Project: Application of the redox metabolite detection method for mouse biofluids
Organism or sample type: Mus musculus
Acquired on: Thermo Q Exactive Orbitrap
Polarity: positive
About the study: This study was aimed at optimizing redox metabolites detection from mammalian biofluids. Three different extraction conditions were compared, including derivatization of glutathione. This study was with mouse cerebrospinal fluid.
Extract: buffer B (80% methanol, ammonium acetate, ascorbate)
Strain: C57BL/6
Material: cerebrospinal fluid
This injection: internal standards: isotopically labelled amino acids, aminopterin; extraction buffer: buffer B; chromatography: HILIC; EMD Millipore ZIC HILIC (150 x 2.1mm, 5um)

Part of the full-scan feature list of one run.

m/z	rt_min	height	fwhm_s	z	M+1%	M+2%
572.820	19.85	2.7e4	11	-	-	-
941.719	19.85	2.4e4	9	-	-	-
169.086	19.85	2.3e4	30	-	-	-
226.097	19.85	2.2e4	29	-	-	-
234.148	19.85	2.2e4	9	-	-	-
187.133	19.85	2.0e4	15	-	-	-
140.107	19.88	2.4e4	17	-	-	-
550.217	19.88	2.2e4	8	-	-	-
917.765	19.90	4.6e4	41	-	-	-
939.746	19.90	2.9e4	17	-	-	-
604.794	19.90	2.4e4	14	-	-	-
331.208	19.93	2.4e4	9	-	-	-
216.066	19.93	1.9e4	14	-	-	-
139.050	19.96	4.2e4	15	-	-	-
360.877	19.96	3.0e4	32	-	-	-
576.409	19.96	2.4e4	38	-	-	-
136.076	19.96	2.1e4	11	-	-	-
590.807	19.98	3.3e4	27	-	-	-
127.123	19.98	2.0e4	45	-	-	-
228.006	20.06	2.8e4	17	-	-	-
549.803	20.08	3.3e4	11	-	-	-
524.836	20.08	3.0e4	26	-	-	-
139.018	20.08	3.0e4	33	-	-	-
444.851	20.08	2.7e4	17	-	-	-
676.769	20.08	2.0e4	9	-	-	-
439.220	20.08	1.9e4	9	-	-	-
332.900	20.08	1.8e4	15	-	-	-
311.164	20.08	1.5e4	11	-	-	-
464.843	20.11	2.4e4	9	-	-	-
842.706	20.11	2.2e4	8	-	-	-
586.784	20.13	3.1e4	17	-	-	-
630.782	20.13	2.6e4	11	-	-	-
173.117	20.13	2.3e4	39	-	-	-
158.081	20.13	1.7e4	15	-	-	-
169.170	20.16	2.2e4	15	-	-	-
570.808	20.16	2.2e4	17	-	-	-
454.842	20.16	2.1e4	11	-	-	-
820.728	20.16	2.0e4	6	-	-	-
568.783	20.18	9.1e4	14	-	-	-
502.812	20.18	8.0e4	14	-	-	-
608.776	20.18	3.7e4	14	-	-	-
652.758	20.18	3.7e4	35	-	-	-
674.747	20.18	3.5e4	15	-	-	-
714.767	20.18	2.9e4	9	-	-	-
165.139	20.18	1.9e4	26	-	-	-
154.134	20.18	1.8e4	15	-	-	-
462.820	20.21	1.0e5	15	-	-	-
440.838	20.21	3.2e4	17	-	-	-
668.733	20.21	3.0e4	8	-	-	-
608.801	20.21	2.7e4	9	-	-	-
524.820	20.21	2.6e4	14	-	-	-
284.920	20.21	2.2e4	17	-	-	-
87.044	20.21	2.1e4	14	-	-	-
138.103	20.21	1.9e4	17	-	-	-
473.132	20.21	1.7e4	8	-	-	-
114.066	20.21	1.6e4	9	-	-	-
224.912	20.23	4.6e4	21	-	-	-
330.876	20.23	3.6e4	20	-	-	-
436.840	20.23	3.4e4	11	-	-	-
584.757	20.23	3.3e4	15	-	-	-
500.818	20.23	2.7e4	12	-	-	-
144.102	20.23	2.6e4	14	-	-	-
126.128	20.23	2.4e4	38	-	-	-
292.882	20.23	2.4e4	18	-	-	-
496.793	20.23	1.8e4	14	-	-	-
70.065	20.23	1.7e4	18	-	-	-
502.839	20.23	1.6e4	8	-	-	-
362.897	20.26	3.5e4	20	-	-	-
418.856	20.26	3.1e4	17	-	-	-
518.786	20.26	2.6e4	18	-	-	-
109.076	20.26	1.8e4	17	-	-	-
166.097	20.26	1.7e4	39	-	-	-
118.050	20.26	1.7e4	12	-	-	-
146.081	20.26	1.7e4	17	-	-	-
390.830	20.28	3.0e4	24	-	-	-
480.819	20.28	2.6e4	17	-	-	-
252.889	20.28	2.5e4	20	-	-	-
240.930	20.28	2.1e4	14	-	-	-
602.758	20.28	2.1e4	8	-	-	-
478.794	20.31	5.4e4	17	-	-	-
334.873	20.31	4.4e4	21	-	-	-
430.822	20.31	2.9e4	23	-	-	-
302.902	20.31	2.7e4	11	-	-	-
268.902	20.31	2.6e4	24	-	-	-
322.877	20.31	2.2e4	17	-	-	-
456.811	20.31	2.1e4	39	-	-	-
534.760	20.31	2.1e4	11	-	-	-
600.730	20.31	1.8e4	18	-	-	-
195.138	20.31	1.7e4	36	-	-	-
175.112	20.31	1.5e4	12	-	-	-
412.822	20.33	6.4e4	18	-	-	-
434.829	20.33	2.1e4	11	-	-	-
141.066	20.33	1.9e4	17	-	-	-
350.847	20.36	2.7e4	42	-	-	-
416.373	20.36	1.8e4	21	-	-	-
168.158	20.36	1.5e4	32	-	-	-
218.895	20.38	9.8e4	9	-	-	-
428.796	20.38	3.6e4	33	-	-	-
268.863	20.38	3.0e4	35	-	-	-
222.917	20.38	2.7e4	38	-	-	-
